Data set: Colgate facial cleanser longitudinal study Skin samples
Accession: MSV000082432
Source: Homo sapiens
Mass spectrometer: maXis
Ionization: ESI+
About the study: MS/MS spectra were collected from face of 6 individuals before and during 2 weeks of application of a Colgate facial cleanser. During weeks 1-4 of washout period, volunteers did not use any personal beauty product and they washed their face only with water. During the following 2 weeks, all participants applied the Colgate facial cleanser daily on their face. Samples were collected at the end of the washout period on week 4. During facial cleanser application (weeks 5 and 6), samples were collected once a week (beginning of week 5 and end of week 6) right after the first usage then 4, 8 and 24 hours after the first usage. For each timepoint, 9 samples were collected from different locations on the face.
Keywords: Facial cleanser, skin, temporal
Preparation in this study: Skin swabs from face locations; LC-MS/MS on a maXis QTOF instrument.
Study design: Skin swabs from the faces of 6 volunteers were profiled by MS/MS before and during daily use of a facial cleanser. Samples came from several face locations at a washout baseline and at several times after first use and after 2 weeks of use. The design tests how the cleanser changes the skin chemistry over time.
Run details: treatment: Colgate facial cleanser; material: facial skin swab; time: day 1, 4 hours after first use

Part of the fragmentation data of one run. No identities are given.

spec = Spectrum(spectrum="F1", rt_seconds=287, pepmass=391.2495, data={91.058: 36, 95.082: 59, 131.084: 25, 149.019: 34, 151.077: 36, 152.042: 25, 179.068: 28, 185.119: 23, 189.128: 62, 191.067: 25, 207.217: 25, 215.140: 41, 229.953: 28, 240.980: 34, 244.992: 23, 263.235: 30, 279.177: 43, 281.192: 23, 297.200: 28, 299.204: 100, 349.112: 43, 351.149: 23, 367.125: 34, 372.259: 31, 373.238: 97, 375.249: 38, 389.241: 26, 389.302: 24})

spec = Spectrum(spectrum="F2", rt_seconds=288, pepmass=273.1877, data={111.084: 16, 117.050: 4, 118.058: 16, 139.104: 17, 174.146: 17, 199.119: 14, 207.173: 17, 212.202: 15, 240.226: 15, 241.141: 10, 254.238: 13, 255.197: 23, 256.167: 11, 271.278: 15, 273.186: 100})

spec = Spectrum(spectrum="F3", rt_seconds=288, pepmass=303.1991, data={91.051: 8, 107.067: 12, 119.083: 9, 149.084: 8, 151.109: 11, 163.076: 7, 166.093: 9, 174.103: 8, 175.110: 8, 180.106: 6, 191.138: 11, 201.090: 6, 205.188: 11, 225.092: 12, 225.124: 8, 227.147: 5, 240.233: 9, 265.217: 8, 267.178: 25, 268.176: 9, 277.095: 5, 283.189: 10, 285.115: 14, 285.150: 11, 285.187: 100, 286.189: 15, 287.179: 9, 301.215: 6})

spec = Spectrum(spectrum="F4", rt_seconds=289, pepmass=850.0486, data={124.103: 5, 209.131: 4, 227.936: 6, 230.926: 6, 241.103: 5, 253.071: 4, 285.292: 8, 293.119: 4, 299.932: 6, 411.933: 4, 427.232: 4, 429.961: 6, 431.975: 5, 473.252: 5, 485.280: 4, 489.324: 4, 563.968: 10, 565.944: 5, 583.970: 6, 641.245: 4, 675.993: 20, 807.999: 100, 808.995: 19, 810.001: 7, 829.466: 4, 846.484: 5, 847.508: 5, 850.055: 23})

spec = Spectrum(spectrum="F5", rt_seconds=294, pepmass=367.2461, data={109.099: 12, 121.100: 18, 129.080: 20, 141.090: 23, 149.101: 16, 153.092: 24, 171.138: 100, 175.102: 18, 183.104: 17, 185.116: 23, 187.098: 37, 187.149: 17, 205.168: 29, 211.127: 22, 227.135: 21, 230.116: 17, 241.141: 23, 245.135: 18, 266.251: 19, 277.181: 16, 300.877: 14, 304.194: 16, 321.209: 23, 324.121: 16, 329.250: 16, 365.147: 13, 365.203: 21, 365.245: 16})

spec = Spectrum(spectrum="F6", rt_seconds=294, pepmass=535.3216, data={127.111: 24, 147.043: 35, 149.096: 53, 166.069: 26, 167.108: 22, 169.123: 24, 183.105: 23, 184.073: 82, 209.122: 24, 209.153: 30, 214.118: 27, 221.119: 32, 231.167: 22, 234.140: 24, 248.094: 27, 251.144: 22, 253.191: 25, 275.163: 22, 277.089: 26, 303.183: 29, 311.192: 23, 415.202: 24, 478.341: 39, 498.326: 24, 518.316: 25, 533.271: 47, 533.305: 100, 535.320: 69})

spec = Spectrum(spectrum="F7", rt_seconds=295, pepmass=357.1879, data={97.098: 11, 98.103: 5, 108.084: 5, 125.060: 7, 127.108: 6, 137.133: 5, 155.097: 5, 159.081: 5, 159.091: 7, 161.134: 8, 167.102: 7, 179.110: 5, 187.112: 5, 189.115: 12, 202.972: 6, 221.113: 9, 225.137: 7, 254.249: 13, 277.177: 6, 291.190: 6, 329.146: 10, 337.238: 11, 339.240: 8, 340.237: 6, 341.241: 9, 352.140: 7, 355.285: 5, 357.189: 100})

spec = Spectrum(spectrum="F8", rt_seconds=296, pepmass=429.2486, data={107.083: 42, 109.097: 54, 113.963: 36, 125.100: 97, 131.987: 44, 133.097: 43, 172.982: 42, 190.097: 46, 194.123: 47, 211.171: 51, 229.947: 57, 231.053: 52, 269.153: 47, 293.188: 53, 319.216: 58, 325.133: 46, 329.225: 40, 330.276: 47, 376.299: 39, 391.271: 37, 409.271: 42, 410.217: 43, 411.272: 75, 413.249: 45, 426.239: 36, 427.254: 38, 427.316: 41, 429.250: 100})

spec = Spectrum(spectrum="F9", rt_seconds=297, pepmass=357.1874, data={99.078: 2, 137.094: 3, 139.081: 3, 181.052: 2, 181.082: 3, 184.078: 4, 191.144: 2, 221.149: 2, 226.224: 3, 239.155: 2, 247.112: 2, 254.248: 100, 255.250: 18, 256.252: 3, 259.208: 2, 278.217: 2, 279.194: 2, 283.214: 3, 285.167: 3, 297.153: 2, 315.088: 2, 321.225: 3, 337.239: 3, 338.226: 3, 341.244: 3, 355.197: 4, 355.246: 4, 357.188: 28})

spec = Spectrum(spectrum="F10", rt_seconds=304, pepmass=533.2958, data={101.059: 11, 109.101: 13, 119.085: 13, 163.114: 11, 169.097: 10, 182.127: 10, 191.110: 10, 193.129: 11, 219.102: 11, 221.118: 13, 222.081: 11, 227.128: 11, 233.149: 10, 240.006: 10, 253.190: 11, 260.169: 10, 289.233: 13, 293.209: 11, 307.150: 16, 328.248: 11, 339.083: 10, 387.253: 10, 435.229: 12, 473.239: 10, 516.315: 11, 531.294: 31, 531.363: 46, 533.302: 100})

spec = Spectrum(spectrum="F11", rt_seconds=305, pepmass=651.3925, data={109.063: 5, 123.042: 5, 143.110: 6, 173.131: 7, 177.097: 11, 184.074: 6, 191.151: 5, 209.110: 5, 225.125: 7, 234.104: 5, 241.183: 6, 254.250: 6, 292.155: 6, 313.226: 6, 339.197: 11, 349.101: 6, 355.215: 6, 376.218: 6, 393.214: 8, 399.235: 6, 416.238: 5, 558.342: 5, 598.409: 6, 615.357: 6, 648.318: 10, 649.370: 13, 649.445: 5, 651.387: 100})

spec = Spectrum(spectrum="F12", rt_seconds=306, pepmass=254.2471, data={83.082: 19, 134.109: 9, 134.131: 4, 135.115: 56, 199.174: 24, 210.148: 8, 219.208: 17, 224.222: 14, 235.169: 31, 237.185: 38, 237.219: 73, 238.208: 13, 254.250: 100})

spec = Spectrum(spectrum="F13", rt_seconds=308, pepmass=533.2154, data={108.089: 17, 109.103: 20, 145.050: 15, 145.098: 15, 149.104: 13, 173.133: 17, 174.099: 13, 183.101: 23, 189.131: 17, 205.160: 13, 207.136: 14, 211.095: 16, 213.081: 14, 223.112: 15, 223.130: 13, 235.135: 16, 239.196: 20, 245.128: 16, 295.134: 31, 299.149: 12, 315.198: 14, 439.265: 18, 457.285: 13, 477.289: 18, 497.341: 18, 515.230: 14, 516.364: 15, 533.211: 100})

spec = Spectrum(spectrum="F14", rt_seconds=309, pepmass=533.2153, data={107.075: 10, 119.087: 16, 125.095: 8, 135.085: 13, 167.103: 10, 171.133: 14, 171.153: 7, 173.131: 7, 178.061: 7, 181.083: 15, 186.141: 7, 209.160: 9, 213.087: 7, 217.042: 12, 221.153: 9, 240.145: 8, 261.225: 9, 267.099: 7, 301.187: 9, 309.153: 12, 320.107: 9, 323.128: 11, 326.242: 9, 351.155: 10, 369.256: 11, 477.284: 9, 515.254: 8, 533.214: 100})

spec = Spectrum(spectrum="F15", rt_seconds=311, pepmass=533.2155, data={94.072: 19, 129.069: 21, 131.083: 18, 137.096: 17, 137.136: 22, 141.095: 20, 151.069: 21, 152.118: 17, 155.081: 21, 167.068: 21, 171.075: 20, 192.111: 18, 199.098: 20, 203.140: 19, 213.160: 25, 246.128: 17, 259.129: 17, 271.158: 17, 279.099: 18, 292.192: 18, 295.123: 19, 325.168: 17, 399.175: 17, 514.313: 26, 515.235: 18, 518.318: 25, 531.360: 22, 533.215: 100})

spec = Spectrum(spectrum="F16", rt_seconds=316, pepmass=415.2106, data={92.059: 20, 93.066: 23, 101.094: 26, 103.076: 18, 105.068: 13, 111.081: 18, 119.084: 100, 121.096: 24, 128.072: 22, 135.077: 66, 147.120: 24, 170.976: 15, 179.059: 13, 186.040: 16, 189.105: 15, 203.129: 18, 223.134: 19, 225.127: 19, 225.148: 22, 246.131: 19, 291.082: 18, 299.211: 13, 331.093: 14, 385.135: 22, 397.247: 19, 398.224: 19, 398.254: 13, 413.189: 15})

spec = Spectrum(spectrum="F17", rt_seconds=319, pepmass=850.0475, data={175.113: 2, 227.927: 2, 229.911: 2, 246.916: 4, 258.950: 2, 271.035: 2, 299.168: 15, 300.167: 4, 319.933: 3, 320.917: 3, 340.932: 2, 348.323: 2, 352.280: 3, 358.214: 2, 359.946: 4, 371.328: 2, 441.235: 2, 543.956: 3, 563.956: 3, 575.330: 3, 655.970: 3, 675.980: 8, 676.984: 2, 807.999: 100, 808.998: 10, 809.997: 5, 847.531: 3, 850.046: 34})

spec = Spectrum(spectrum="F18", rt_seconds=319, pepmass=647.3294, data={109.060: 15, 133.081: 16, 145.047: 19, 175.114: 21, 177.110: 26, 201.150: 18, 206.996: 23, 207.139: 30, 213.114: 22, 225.006: 100, 227.132: 16, 229.212: 16, 230.225: 14, 273.245: 23, 291.161: 16, 303.248: 14, 313.069: 14, 317.263: 40, 335.221: 31, 336.217: 17, 357.081: 21, 415.234: 15, 457.229: 22, 467.364: 39, 487.341: 15, 627.342: 22, 645.387: 22, 647.331: 52})

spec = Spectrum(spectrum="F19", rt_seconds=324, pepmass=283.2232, data={109.099: 22, 127.074: 29, 135.110: 6, 137.128: 26, 149.100: 18, 151.146: 10, 167.141: 27, 183.096: 14, 185.125: 27, 190.167: 11, 195.168: 17, 196.212: 17, 225.222: 36, 237.147: 12, 240.226: 23, 247.218: 20, 251.130: 13, 251.201: 19, 265.177: 12, 266.258: 14, 269.116: 19, 281.144: 19, 281.220: 18, 283.224: 100})

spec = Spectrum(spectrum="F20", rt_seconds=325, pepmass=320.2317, data={95.085: 3, 97.100: 2, 273.223: 7, 282.278: 2, 300.290: 3, 301.219: 100, 302.221: 18, 303.214: 6, 318.300: 24, 320.232: 5})

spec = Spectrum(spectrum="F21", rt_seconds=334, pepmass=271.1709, data={81.068: 13, 111.114: 17, 112.116: 16, 135.119: 12, 137.126: 17, 149.049: 12, 149.061: 17, 157.124: 14, 171.135: 12, 172.080: 13, 175.157: 9, 175.843: 4, 181.155: 14, 183.138: 11, 193.194: 9, 207.173: 14, 210.158: 10, 217.192: 15, 229.210: 5, 234.193: 14, 235.202: 9, 237.223: 13, 247.023: 14, 248.226: 14, 253.169: 17, 253.214: 16, 271.170: 100})

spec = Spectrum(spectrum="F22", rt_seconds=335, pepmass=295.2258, data={81.069: 28, 83.046: 33, 90.061: 27, 93.069: 29, 97.062: 14, 105.067: 18, 107.084: 33, 121.100: 17, 123.118: 17, 131.090: 21, 139.111: 17, 151.106: 35, 151.121: 25, 157.087: 22, 161.128: 19, 163.109: 23, 170.123: 13, 213.102: 17, 223.162: 16, 270.163: 28, 277.209: 100, 278.210: 15, 279.203: 15, 279.222: 22, 293.168: 17, 293.204: 44, 293.245: 17, 295.222: 91})

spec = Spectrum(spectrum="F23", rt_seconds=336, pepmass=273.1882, data={85.063: 4, 95.090: 8, 125.130: 6, 135.116: 7, 179.147: 4, 181.163: 4, 183.176: 3, 202.102: 3, 209.180: 3, 213.150: 4, 217.192: 4, 239.202: 4, 242.103: 3, 257.213: 16, 271.271: 4, 273.189: 100})

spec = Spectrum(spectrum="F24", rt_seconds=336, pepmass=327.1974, data={93.067: 8, 97.099: 6, 101.063: 6, 119.082: 5, 126.103: 6, 162.101: 6, 172.075: 6, 183.094: 6, 193.127: 5, 203.132: 7, 204.098: 9, 211.163: 9, 213.035: 6, 218.198: 7, 222.156: 6, 228.181: 7, 236.111: 5, 250.993: 5, 263.167: 7, 264.263: 7, 272.272: 7, 279.233: 7, 288.339: 8, 296.123: 25, 309.243: 7, 311.301: 8, 312.182: 7, 327.195: 100})

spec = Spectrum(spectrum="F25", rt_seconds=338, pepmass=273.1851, data={81.067: 12, 95.088: 20, 99.043: 12, 103.073: 12, 109.097: 26, 159.171: 15, 183.159: 8, 189.136: 11, 189.158: 13, 197.146: 10, 199.169: 10, 203.181: 9, 221.146: 11, 227.171: 15, 237.183: 12, 255.196: 9, 257.213: 56, 270.166: 13, 271.189: 8, 271.259: 8, 273.188: 100})

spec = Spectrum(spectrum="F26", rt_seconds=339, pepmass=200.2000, data={83.080: 4, 95.087: 3, 97.098: 5, 98.100: 4, 100.072: 3, 125.095: 3, 135.081: 3, 141.089: 3, 144.139: 3, 171.097: 4, 181.154: 3, 183.086: 3, 183.140: 2, 200.198: 100})

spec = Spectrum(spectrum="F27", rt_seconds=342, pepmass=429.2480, data={113.960: 4, 130.078: 3, 133.084: 3, 135.119: 4, 141.091: 4, 163.077: 4, 166.131: 4, 173.133: 4, 177.115: 4, 189.129: 3, 195.123: 18, 196.125: 4, 199.168: 18, 214.036: 3, 217.103: 3, 227.179: 3, 243.226: 9, 257.076: 4, 269.155: 4, 275.108: 6, 276.125: 4, 319.178: 4, 349.292: 100, 350.296: 27, 351.294: 3, 411.276: 4, 427.266: 5, 429.246: 84})

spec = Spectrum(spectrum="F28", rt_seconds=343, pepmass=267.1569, data={97.100: 4, 111.115: 2, 119.083: 3, 153.122: 2, 155.106: 4, 167.109: 4, 170.129: 3, 189.133: 3, 209.118: 3, 227.975: 3, 233.186: 1, 249.153: 3, 249.170: 3, 250.185: 2, 251.197: 11, 265.149: 3, 267.154: 100})

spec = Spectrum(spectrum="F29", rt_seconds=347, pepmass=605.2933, data={89.059: 2, 109.064: 1, 127.154: 1, 133.084: 4, 177.112: 9, 177.168: 1, 199.211: 1, 221.148: 1, 239.088: 1, 239.147: 1, 243.234: 3, 283.176: 2, 287.256: 3, 309.189: 3, 317.174: 1, 327.202: 2, 371.225: 6, 372.232: 2, 397.280: 1, 419.330: 2, 485.340: 8, 486.346: 4, 501.345: 1, 525.400: 46, 526.398: 14, 527.410: 3, 603.369: 1, 605.295: 100})

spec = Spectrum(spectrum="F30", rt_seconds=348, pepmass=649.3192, data={89.062: 1, 133.085: 2, 177.111: 3, 221.140: 2, 239.088: 1, 243.230: 1, 265.098: 2, 287.144: 1, 287.260: 1, 297.241: 6, 298.258: 1, 305.206: 1, 327.205: 1, 328.208: 1, 349.232: 2, 377.192: 1, 415.250: 2, 437.351: 1, 529.369: 12, 530.374: 2, 548.380: 1, 569.367: 1, 569.423: 24, 570.431: 8, 571.434: 2, 647.341: 1, 647.386: 1, 649.318: 100})

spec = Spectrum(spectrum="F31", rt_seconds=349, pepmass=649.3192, data={89.069: 2, 133.065: 2, 133.086: 3, 177.111: 2, 199.202: 3, 221.133: 4, 243.234: 5, 251.128: 2, 285.185: 2, 287.260: 7, 293.199: 2, 297.239: 26, 309.189: 4, 337.097: 2, 353.217: 2, 371.230: 3, 377.195: 5, 378.202: 2, 415.249: 3, 529.367: 14, 530.373: 4, 549.378: 3, 569.425: 70, 570.426: 25, 571.435: 5, 647.372: 4, 647.431: 3, 649.320: 100})

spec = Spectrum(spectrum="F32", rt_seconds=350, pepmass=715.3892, data={94.072: 3, 96.084: 3, 191.189: 3, 227.128: 4, 261.188: 3, 283.151: 3, 296.299: 10, 305.224: 3, 309.167: 3, 319.294: 3, 363.331: 3, 399.356: 5, 400.356: 4, 417.274: 3, 421.234: 3, 421.345: 21, 422.329: 3, 443.200: 17, 444.206: 3, 466.321: 3, 471.330: 3, 635.436: 100, 636.437: 37, 637.436: 10, 662.438: 3, 697.443: 3, 713.384: 3, 713.425: 5})

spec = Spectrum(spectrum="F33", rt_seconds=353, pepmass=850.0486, data={95.052: 4, 175.989: 4, 227.931: 3, 228.912: 3, 245.940: 6, 273.179: 4, 281.071: 3, 299.926: 3, 319.932: 6, 328.219: 3, 370.984: 5, 385.298: 8, 431.936: 4, 471.963: 5, 543.954: 4, 563.952: 4, 564.933: 3, 583.981: 3, 675.979: 13, 767.514: 20, 768.516: 9, 789.998: 3, 808.000: 100, 809.002: 18, 810.026: 4, 847.469: 4, 847.514: 4, 850.050: 38})

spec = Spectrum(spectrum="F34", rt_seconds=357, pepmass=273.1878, data={83.083: 2, 95.085: 2, 99.079: 2, 101.039: 3, 103.054: 2, 111.120: 4, 121.098: 1, 125.100: 2, 134.102: 1, 161.130: 2, 177.161: 2, 185.061: 3, 199.128: 2, 207.170: 2, 210.191: 3, 211.207: 2, 217.186: 1, 218.199: 2, 224.136: 1, 235.203: 1, 236.210: 2, 245.190: 5, 246.203: 1, 253.213: 1, 255.175: 3, 256.133: 1, 271.224: 3, 273.186: 100})

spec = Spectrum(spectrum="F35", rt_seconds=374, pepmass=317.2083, data={105.036: 7, 123.080: 5, 124.119: 9, 132.102: 9, 149.059: 34, 151.099: 7, 159.136: 7, 165.127: 6, 173.138: 6, 186.195: 7, 197.131: 9, 197.190: 6, 223.206: 6, 225.184: 10, 226.253: 6, 235.199: 7, 238.241: 7, 243.136: 5, 249.222: 9, 253.212: 9, 254.088: 4, 254.216: 6, 257.212: 6, 265.988: 6, 277.165: 4, 300.232: 5, 315.181: 8, 317.207: 100})

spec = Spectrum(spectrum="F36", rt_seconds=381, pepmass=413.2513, data={95.083: 1, 97.097: 1, 110.075: 1, 120.060: 1, 125.057: 1, 137.101: 1, 145.098: 1, 167.103: 1, 193.159: 1, 199.006: 1, 201.168: 1, 211.144: 1, 221.117: 1, 231.086: 2, 242.190: 1, 254.206: 1, 265.138: 1, 265.174: 1, 278.227: 1, 298.184: 1, 333.305: 1, 394.326: 1, 394.361: 1, 398.245: 1, 411.088: 1, 411.322: 1, 411.371: 1, 413.250: 100})

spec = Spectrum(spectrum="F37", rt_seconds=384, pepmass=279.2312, data={91.056: 12, 95.084: 10, 107.082: 6, 108.083: 8, 111.109: 6, 113.095: 8, 119.091: 6, 137.130: 8, 149.018: 7, 150.101: 10, 151.143: 6, 159.117: 8, 163.112: 6, 163.145: 16, 169.124: 14, 205.091: 12, 209.155: 7, 215.183: 8, 231.168: 6, 243.208: 7, 244.213: 10, 261.234: 10, 262.189: 6, 262.221: 6, 263.159: 7, 263.238: 8, 277.211: 8, 279.228: 100})

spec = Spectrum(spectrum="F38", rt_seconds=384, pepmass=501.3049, data={97.103: 8, 99.044: 6, 123.082: 8, 127.077: 9, 151.109: 6, 170.116: 7, 189.114: 11, 197.090: 7, 205.083: 6, 213.163: 9, 236.151: 9, 287.242: 8, 290.217: 6, 319.134: 13, 360.270: 6, 362.237: 6, 377.317: 14, 439.200: 6, 441.332: 8, 442.344: 6, 455.348: 6, 481.331: 7, 482.292: 6, 482.353: 6, 483.357: 8, 485.313: 11, 499.239: 7, 501.310: 100})

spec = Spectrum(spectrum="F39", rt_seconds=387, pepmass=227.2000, data={97.064: 24, 109.097: 17, 113.129: 24, 115.070: 17, 123.082: 20, 123.115: 14, 125.094: 32, 127.107: 12, 133.083: 17, 135.114: 12, 150.137: 18, 151.073: 18, 153.119: 18, 171.145: 26, 191.181: 100, 192.172: 12, 209.149: 8, 209.186: 98, 210.187: 23, 227.198: 74})

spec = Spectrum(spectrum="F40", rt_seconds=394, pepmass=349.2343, data={107.087: 7, 137.133: 7, 153.129: 9, 167.103: 7, 205.191: 9, 211.202: 5, 217.056: 5, 219.215: 11, 251.197: 7, 259.207: 7, 273.180: 7, 273.228: 7, 285.116: 5, 286.239: 8, 287.137: 8, 301.219: 54, 302.221: 6, 313.226: 7, 316.236: 14, 331.271: 5, 333.271: 9, 335.232: 9, 346.229: 5, 347.118: 6, 347.186: 5, 347.219: 60, 347.260: 24, 349.233: 100})

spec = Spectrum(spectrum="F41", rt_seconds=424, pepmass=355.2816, data={95.076: 7, 97.060: 9, 99.086: 7, 109.081: 7, 109.095: 10, 119.076: 7, 121.099: 10, 151.116: 7, 151.142: 7, 161.125: 12, 163.147: 10, 165.159: 8, 179.169: 16, 189.155: 8, 193.173: 7, 245.216: 75, 246.224: 14, 263.180: 7, 263.225: 100, 264.235: 25, 265.242: 6, 291.185: 7, 291.253: 8, 331.292: 7, 337.256: 19, 338.264: 19, 353.260: 20, 353.296: 6})

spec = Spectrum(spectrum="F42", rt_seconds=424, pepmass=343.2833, data={85.100: 6, 93.069: 15, 94.071: 7, 95.084: 22, 97.100: 8, 105.031: 7, 111.115: 9, 118.093: 8, 121.099: 8, 125.132: 10, 130.092: 7, 135.120: 20, 137.132: 30, 139.118: 7, 141.126: 14, 153.131: 5, 159.110: 5, 163.079: 7, 164.153: 6, 181.166: 11, 233.228: 89, 234.225: 9, 240.231: 7, 251.237: 100, 252.238: 26, 269.246: 18, 325.275: 41, 326.272: 13})

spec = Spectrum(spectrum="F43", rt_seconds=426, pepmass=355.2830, data={95.089: 3, 107.088: 4, 109.106: 2, 111.075: 2, 111.121: 2, 121.102: 7, 123.134: 3, 149.131: 3, 150.137: 2, 151.046: 3, 161.097: 3, 161.116: 3, 161.137: 3, 170.160: 3, 179.165: 2, 179.183: 3, 245.224: 24, 246.227: 5, 263.196: 2, 263.234: 29, 264.236: 8, 265.257: 3, 281.252: 4, 337.268: 11, 338.336: 3, 353.260: 29, 353.338: 2, 355.280: 100})

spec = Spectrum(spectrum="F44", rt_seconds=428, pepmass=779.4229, data={153.133: 2, 171.076: 2, 201.163: 2, 209.115: 3, 223.131: 5, 281.249: 4, 283.115: 2, 313.269: 2, 371.220: 3, 439.323: 3, 441.227: 4, 451.263: 2, 464.264: 3, 465.324: 4, 659.478: 12, 660.462: 5, 661.493: 2, 677.472: 4, 678.498: 5, 693.998: 7, 699.535: 5, 700.514: 3, 736.054: 2, 776.485: 3, 777.432: 3, 777.498: 8, 777.568: 3, 779.426: 100})

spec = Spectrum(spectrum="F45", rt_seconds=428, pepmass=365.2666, data={105.067: 7, 120.136: 5, 163.109: 6, 173.163: 8, 191.144: 11, 192.140: 8, 193.094: 3, 219.171: 9, 231.277: 3, 233.184: 7, 243.098: 7, 243.216: 7, 250.160: 9, 261.178: 10, 271.193: 10, 273.163: 8, 289.259: 4, 305.244: 18, 306.267: 7, 344.126: 7, 349.328: 2, 363.252: 20, 363.296: 12, 365.262: 100})

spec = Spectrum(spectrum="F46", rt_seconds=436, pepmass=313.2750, data={89.065: 4, 95.084: 7, 123.119: 3, 129.125: 3, 136.048: 4, 137.095: 4, 149.058: 5, 154.093: 4, 156.147: 5, 161.096: 6, 169.122: 8, 182.158: 3, 183.137: 4, 187.154: 3, 231.208: 4, 239.250: 3, 245.230: 4, 253.264: 3, 255.239: 3, 261.233: 4, 263.246: 4, 279.233: 9, 280.240: 15, 293.275: 3, 297.277: 3, 311.175: 7, 311.263: 9, 313.279: 100})

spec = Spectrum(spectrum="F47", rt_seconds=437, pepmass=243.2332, data={89.058: 3, 95.088: 2, 96.090: 2, 97.065: 2, 97.101: 4, 99.115: 2, 101.063: 3, 107.092: 1, 109.098: 3, 111.082: 2, 117.098: 2, 135.102: 1, 135.121: 3, 139.142: 1, 143.107: 2, 149.131: 1, 153.133: 2, 173.086: 1, 173.156: 3, 177.161: 2, 181.197: 2, 187.006: 1, 187.188: 2, 197.108: 2, 207.202: 1, 223.210: 3, 241.220: 2, 243.236: 100})

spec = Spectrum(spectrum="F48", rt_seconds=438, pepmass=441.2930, data={89.055: 10, 97.099: 3, 98.102: 3, 115.074: 3, 133.081: 10, 134.081: 5, 149.129: 5, 151.094: 33, 152.107: 7, 165.081: 3, 167.012: 4, 207.162: 3, 226.214: 4, 231.043: 3, 231.178: 5, 240.229: 3, 243.169: 4, 284.271: 3, 325.164: 4, 361.157: 4, 361.330: 100, 361.381: 5, 362.332: 36, 363.336: 6, 407.342: 4, 409.331: 3, 421.345: 4, 439.337: 7})

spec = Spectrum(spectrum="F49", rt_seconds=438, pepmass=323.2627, data={95.046: 3, 99.082: 6, 105.072: 2, 125.101: 2, 151.122: 5, 161.135: 4, 175.142: 2, 179.137: 7, 217.140: 6, 231.209: 3, 249.220: 2, 259.209: 6, 277.218: 100, 278.224: 14, 321.252: 6, 323.258: 35})

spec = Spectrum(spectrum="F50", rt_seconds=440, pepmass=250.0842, data={105.033: 6, 121.104: 6, 147.043: 3, 149.127: 2, 165.077: 3, 175.050: 3, 176.068: 9, 177.069: 6, 182.099: 3, 183.070: 3, 183.086: 3, 190.160: 3, 195.089: 4, 203.084: 8, 204.084: 28, 205.085: 7, 207.081: 6, 207.107: 2, 223.132: 3, 231.219: 8, 232.082: 100, 232.149: 2, 233.081: 15, 233.115: 3})

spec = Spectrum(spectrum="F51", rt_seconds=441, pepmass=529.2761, data={97.099: 1, 133.086: 1, 142.940: 1, 145.112: 1, 171.098: 1, 177.106: 1, 233.126: 1, 239.148: 4, 285.189: 1, 313.211: 2, 314.209: 1, 319.227: 2, 355.229: 1, 361.277: 1, 371.253: 1, 389.324: 1, 405.290: 1, 407.332: 1, 409.326: 1, 410.318: 1, 425.315: 1, 449.315: 3, 449.382: 14, 450.323: 1, 450.384: 6, 468.359: 1, 527.329: 2, 529.276: 100})
